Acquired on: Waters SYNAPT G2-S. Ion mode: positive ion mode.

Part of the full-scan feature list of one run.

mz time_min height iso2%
197.082 6.70 2.0e3 -
217.122 6.70 1.9e3 -
175.112 6.70 1.5e3 -
207.138 6.70 1.1e3 -
363.214 6.70 9.8e2 -
275.200 6.70 8.9e2 -
165.128 6.70 7.7e2 -
367.208 6.70 6.6e2 -
287.140 6.76 1.8e3 -
301.142 6.76 1.7e3 -
379.244 6.76 1.4e3 -
353.194 6.76 1.3e3 -
483.219 6.76 1.2e3 -
335.183 6.76 1.0e3 -
181.071 6.76 9.0e2 -
303.156 6.84 2.2e3 -
375.214 6.84 1.9e3 -
335.220 6.84 1.8e3 -
395.240 6.84 1.7e3 -
375.177 6.84 1.4e3 -
403.244 6.84 1.2e3 -
363.177 6.84 1.1e3 -
273.185 6.84 9.4e2 -
365.230 6.84 7.5e2 -
229.158 6.84 6.0e2 -
119.086 6.90 2.3e3 -
219.174 6.98 2.0e3 -
223.132 6.98 1.3e3 -
273.221 6.98 6.4e2 -
371.257 7.03 1.9e3 -
331.150 7.03 1.8e3 -
285.185 7.03 1.4e3 -
287.162 7.03 1.2e3 -
117.960 7.03 6.9e2 -
323.145 7.03 6.7e2 -
163.076 7.03 5.4e2 -
273.146 7.11 1.8e3 -
289.141 7.11 1.8e3 -
347.185 7.11 1.5e3 -
367.281 7.11 1.4e3 -
311.163 7.11 1.2e3 -
259.095 7.11 1.1e3 -
177.164 7.11 9.8e2 -
319.226 7.11 8.4e2 -
349.233 7.11 6.3e2 -
313.178 7.11 4.1e2 -
377.231 7.17 2.0e3 -
513.265 7.17 2.0e3 -
333.165 7.17 1.4e3 -
271.168 7.17 7.7e2 -
281.208 7.17 3.5e2 -
492.267 7.23 1.9e3 -
234.624 7.23 1.5e3 -
286.145 7.23 1.4e3 -
354.261 7.23 7.3e2 -
299.158 7.23 5.4e2 -
361.234 7.31 2.1e3 -
308.207 7.31 9.5e2 -
339.268 7.31 8.4e2 -
333.240 7.31 5.3e2 -
347.218 7.37 2.0e3 -
333.204 7.37 1.8e3 -
299.237 7.37 1.4e3 -
321.241 7.37 7.3e2 -
343.225 7.37 4.9e2 -
287.237 7.37 4.2e2 -
241.195 7.37 4.0e2 -
184.887 7.37 3.6e2 -
195.088 7.45 6.2e2 -
255.158 7.45 4.2e2 -
239.162 7.45 2.3e2 -
537.302 7.51 1.8e3 -
115.964 7.51 1.6e3 -
297.144 7.51 1.2e3 -
351.254 7.51 1.2e3 -
251.201 7.51 1.1e3 -
435.270 7.51 9.4e2 -
121.065 7.51 9.1e2 -
471.231 7.51 7.8e2 -
479.294 7.51 5.5e2 -
149.023 7.51 3.0e2 -
262.113 7.51 2.9e2 -
141.067 7.51 2.5e2 -
303.194 7.59 1.9e3 -
387.248 7.59 9.8e2 -
225.149 7.59 8.6e2 -
151.076 7.59 8.0e2 -
102.955 7.59 3.5e2 -
112.967 7.59 3.3e2 -
335.219 7.64 1.8e3 -
317.136 7.64 1.7e3 -
365.265 7.64 1.3e3 -
397.310 7.64 1.0e3 -
329.173 7.64 9.0e2 -
389.229 7.64 8.8e2 -
414.270 7.64 5.8e2 -
332.222 7.64 1.9e2 -
367.209 7.70 1.7e3 -
219.174 7.70 1.4e3 -
259.167 7.70 1.4e3 -
313.235 7.70 3.4e2 -
311.219 7.78 7.7e2 -
345.204 7.78 6.9e2 -
323.257 7.78 5.4e2 -
201.074 7.78 3.1e2 -
337.198 7.78 3.0e2 -
251.198 7.78 2.8e2 -
152.071 7.78 2.2e2 -
385.177 7.84 3.6e2 -
249.183 7.92 1.9e3 -
258.280 7.92 1.7e3 -
243.211 7.92 8.0e2 -
174.090 7.92 4.0e2 -
263.200 7.92 2.6e2 -
123.082 7.92 1.8e2 -
253.141 7.97 4.1e2 -
329.227 7.97 4.0e2 -
245.151 7.97 3.9e2 -
353.173 7.97 2.7e2 -
283.188 8.05 6.2e2 -
100.510 8.05 5.3e2 -
352.218 8.05 2.1e2 -
146.980 8.05 2.0e2 -
375.213 8.11 1.9e3 -
337.105 8.11 1.6e3 -
295.225 8.17 5.1e2 -
339.159 8.17 3.4e2 -
286.310 8.25 2.1e3 -
271.187 8.25 2.0e3 -
436.344 8.25 1.2e3 -
241.178 8.25 1.2e3 -
305.211 8.25 3.6e2 -
327.194 8.25 3.4e2 -
251.162 8.25 2.7e2 -
133.975 8.25 2.6e2 -
281.173 8.25 2.5e2 -
331.222 8.25 2.5e2 -
215.889 8.25 2.1e2 -
265.142 8.25 2.0e2 -
195.121 8.25 1.9e2 -
329.208 8.30 1.3e3 -
237.148 8.30 1.1e3 -
321.204 8.30 7.4e2 -
337.177 8.30 6.9e2 -
319.224 8.30 6.4e2 -
317.208 8.30 5.4e2 -
325.197 8.30 5.0e2 -
165.991 8.30 5.0e2 -
429.241 8.30 4.7e2 -
295.189 8.30 4.1e2 -
181.159 8.30 3.6e2 -
265.178 8.30 3.2e2 -
441.295 8.30 1.8e2 -
100.957 8.38 2.0e3 -
141.984 8.38 1.3e3 -
203.179 8.38 1.2e3 -
124.965 8.38 1.2e3 -
343.224 8.38 8.7e2 -
126.960 8.38 5.9e2 -
311.125 8.38 3.5e2 -
104.071 8.38 2.8e2 -
132.056 8.38 2.6e2 -
361.145 8.38 2.5e2 -
116.973 8.38 2.5e2 -
310.206 8.38 1.6e2 -
133.064 8.44 1.6e3 -
293.208 8.44 1.1e3 -
239.088 8.44 4.6e2 -
365.228 8.44 3.6e2 -
143.982 8.44 2.6e2 -
308.208 8.44 2.3e2 -
233.152 8.44 2.3e2 -
240.233 8.44 1.8e2 -
398.243 8.44 1.6e2 -
263.198 8.52 1.4e3 -
282.279 8.52 9.4e2 -
156.043 8.52 5.4e2 -
385.179 8.52 3.4e2 -
193.133 8.52 1.7e2 -
379.246 8.58 6.7e2 -
163.076 8.58 6.6e2 -
105.033 8.58 5.0e2 -
138.103 8.58 2.2e2 -
373.219 8.58 1.9e2 -
605.384 8.63 5.7e2 -
649.409 8.63 4.4e2 -
473.307 8.63 4.0e2 -
277.214 8.71 1.4e3 -
361.236 8.71 6.6e2 -
300.885 8.71 2.5e2 -
153.065 8.71 2.4e2 -
149.024 8.77 1.9e3 -
317.117 8.77 1.8e3 -
279.191 8.77 1.1e3 -
182.058 8.77 3.1e2 -
371.162 8.77 2.5e2 -
140.994 8.77 1.8e2 -
290.075 8.77 1.7e2 -
295.188 8.85 1.4e3 -
508.383 8.85 6.6e2 -
638.385 8.85 3.5e2 -
771.483 8.91 8.1e2 -
349.235 8.91 6.7e2 -
220.112 8.91 5.3e2 -
343.224 8.99 9.2e2 -
317.134 8.99 3.8e2 -
455.347 8.99 3.2e2 -
360.363 8.99 2.4e2 -
291.230 9.05 2.0e3 -
550.429 9.05 1.8e3 -
345.237 9.05 1.4e3 -
321.240 9.05 9.0e2 -
194.118 9.05 9.0e2 -
233.078 9.05 8.1e2 -
325.198 9.05 3.9e2 -
225.111 9.05 2.4e2 -
152.022 9.05 2.3e2 -
350.264 9.11 8.8e2 -
311.220 9.11 8.1e2 -
605.552 9.11 3.8e2 -
258.821 9.11 3.5e2 -
221.076 9.11 3.1e2 -
343.169 9.11 2.1e2 -
313.235 9.18 9.5e2 -
307.224 9.18 6.1e2 -
273.132 9.18 3.4e2 -
171.119 9.18 2.5e2 -
267.157 9.18 1.7e2 -
305.245 9.24 1.1e3 -
242.847 9.24 7.2e2 -
399.271 9.24 6.4e2 -
622.470 9.24 5.7e2 -
185.889 9.24 5.1e2 -
310.835 9.24 4.0e2 -
489.316 9.24 2.9e2 -
473.342 9.32 2.2e3 -
517.368 9.32 7.0e2 -
195.124 9.32 6.2e2 -
375.209 9.32 6.0e2 -
151.097 9.32 5.0e2 -
388.851 9.32 4.3e2 -
304.300 9.32 3.5e2 -
164.930 9.32 3.4e2 -
259.113 9.32 2.7e2 -
171.149 9.38 1.9e3 -
443.334 9.38 1.3e3 -
187.126 9.38 1.2e3 -
114.066 9.38 1.1e3 -
174.128 9.38 8.1e2 -
414.273 9.38 5.6e2 -
258.279 9.38 4.4e2 -
289.125 9.38 3.5e2 -
244.845 9.38 3.4e2 -
354.893 9.38 3.2e2 -
361.238 9.38 3.1e2 -
556.860 9.38 2.8e2 -
592.811 9.38 2.8e2 -
221.115 9.38 2.7e2 -
561.361 9.38 2.6e2 -
346.789 9.38 2.5e2 -
182.895 9.38 2.5e2 -
262.114 9.38 2.2e2 -
281.135 9.38 2.1e2 -
399.307 9.46 2.2e3 -
327.228 9.46 1.2e3 -
200.863 9.46 8.2e2 -
135.003 9.46 7.9e2 -
239.087 9.46 6.0e2 -
319.262 9.46 5.6e2 -
317.205 9.46 4.4e2 -
136.049 9.46 4.4e2 -
137.071 9.46 4.3e2 -
251.125 9.46 3.7e2 -
277.177 9.46 3.4e2 -
338.341 9.46 3.4e2 -
284.814 9.46 3.2e2 -
171.063 9.46 2.9e2 -
624.844 9.46 2.7e2 -
279.154 9.46 2.7e2 -
152.082 9.46 1.9e2 -
261.131 9.52 1.2e3 -
536.164 9.52 1.2e3 -
383.277 9.52 1.0e3 -
371.256 9.52 8.0e2 -
559.091 9.52 5.2e2 -
273.094 9.52 5.2e2 -
128.954 9.52 5.0e2 -
226.159 9.52 4.3e2 -
368.870 9.52 3.6e2 -
305.155 9.52 3.5e2 -
257.099 9.52 3.5e2 -
114.091 9.52 3.3e2 -
378.820 9.52 3.2e2 -
182.191 9.52 3.1e2 -
179.128 9.52 2.8e2 -
271.115 9.52 2.4e2 -
427.208 9.52 2.4e2 -
152.107 9.52 2.2e2 -
234.895 9.52 2.2e2 -
531.385 9.57 1.9e3 -
301.075 9.57 1.9e3 -
557.093 9.57 1.4e3 -
487.357 9.57 1.2e3 -
199.181 9.57 1.2e3 -
575.412 9.57 1.1e3 -
252.876 9.57 1.1e3 -
339.248 9.57 8.0e2 -
231.121 9.57 7.5e2 -
429.315 9.57 7.4e2 -
201.110 9.57 5.9e2 -
138.056 9.57 5.3e2 -
241.178 9.57 5.2e2 -
132.077 9.57 5.0e2 -
256.263 9.57 4.8e2 -
235.131 9.57 4.1e2 -
136.087 9.57 3.4e2 -
359.200 9.57 3.3e2 -
343.172 9.57 3.3e2 -
161.019 9.57 3.2e2 -
200.237 9.57 2.9e2 -
338.108 9.57 2.8e2 -
199.095 9.57 2.6e2 -
165.047 9.57 2.5e2 -
263.162 9.57 2.4e2 -
213.110 9.65 1.3e3 -
378.900 9.65 7.5e2 -
165.111 9.65 5.3e2 -
282.280 9.65 4.5e2 -
162.112 9.65 3.9e2 -
104.071 9.65 3.6e2 -
456.838 9.65 3.3e2 -
139.087 9.65 3.3e2 -
100.076 9.65 2.5e2 -
258.899 9.65 2.2e2 -
201.073 9.71 1.3e3 -
282.221 9.71 1.1e3 -
271.188 9.71 1.0e3 -
320.863 9.71 8.9e2 -
357.203 9.71 7.2e2 -
634.874 9.71 6.0e2 -
166.097 9.71 4.8e2 -
204.123 9.71 3.2e2 -
150.092 9.71 3.1e2 -
165.139 9.71 2.8e2 -
231.147 9.71 2.7e2 -
718.837 9.71 2.3e2 -
184.980 9.71 2.2e2 -
179.118 9.71 2.1e2 -
188.118 9.71 1.9e2 -
362.926 9.79 1.7e3 -
242.925 9.79 1.1e3 -
215.089 9.79 9.8e2 -
139.098 9.79 5.6e2 -
329.193 9.79 5.1e2 -
161.107 9.79 4.0e2 -
354.895 9.79 3.1e2 -
261.146 9.79 3.0e2 -
292.075 9.79 2.7e2 -
329.157 9.79 2.6e2 -
243.941 9.79 2.4e2 -
210.084 9.79 2.4e2 -
136.076 9.79 2.1e2 -
259.093 9.79 1.9e2 -
253.141 9.79 1.7e2 -
224.029 9.85 6.5e2 -
125.108 9.85 5.4e2 -
289.156 9.85 4.9e2 -
268.850 9.85 4.0e2 -
167.081 9.85 3.5e2 -
770.845 9.85 2.8e2 -
410.855 9.85 2.6e2 -
299.183 9.85 2.4e2 -
135.093 9.85 2.0e2 -
166.084 9.92 1.5e3 -
301.162 9.92 9.6e2 -
343.131 9.92 9.5e2 -
501.374 9.92 6.7e2 -
582.865 9.92 6.0e2 -
336.837 9.92 4.0e2 -
178.124 9.92 3.6e2 -
195.122 9.92 3.0e2 -
182.058 9.92 3.0e2 -
269.136 9.92 2.1e2 -
353.267 9.92 2.1e2 -
610.182 9.98 3.2e2 -
206.191 9.98 2.3e2 -
123.101 9.98 1.6e2 -
236.168 10.04 1.0e3 -
174.082 10.04 9.4e2 -
293.173 10.04 7.9e2 -
379.114 10.04 7.7e2 -
771.608 10.04 7.5e2 -
746.597 10.04 6.8e2 -
745.591 10.04 6.5e2 -
327.099 10.04 5.1e2 -
447.100 10.04 4.5e2 -
302.079 10.04 4.5e2 -
176.118 10.04 4.4e2 -
258.280 10.04 4.4e2 -
308.207 10.04 4.2e2 -
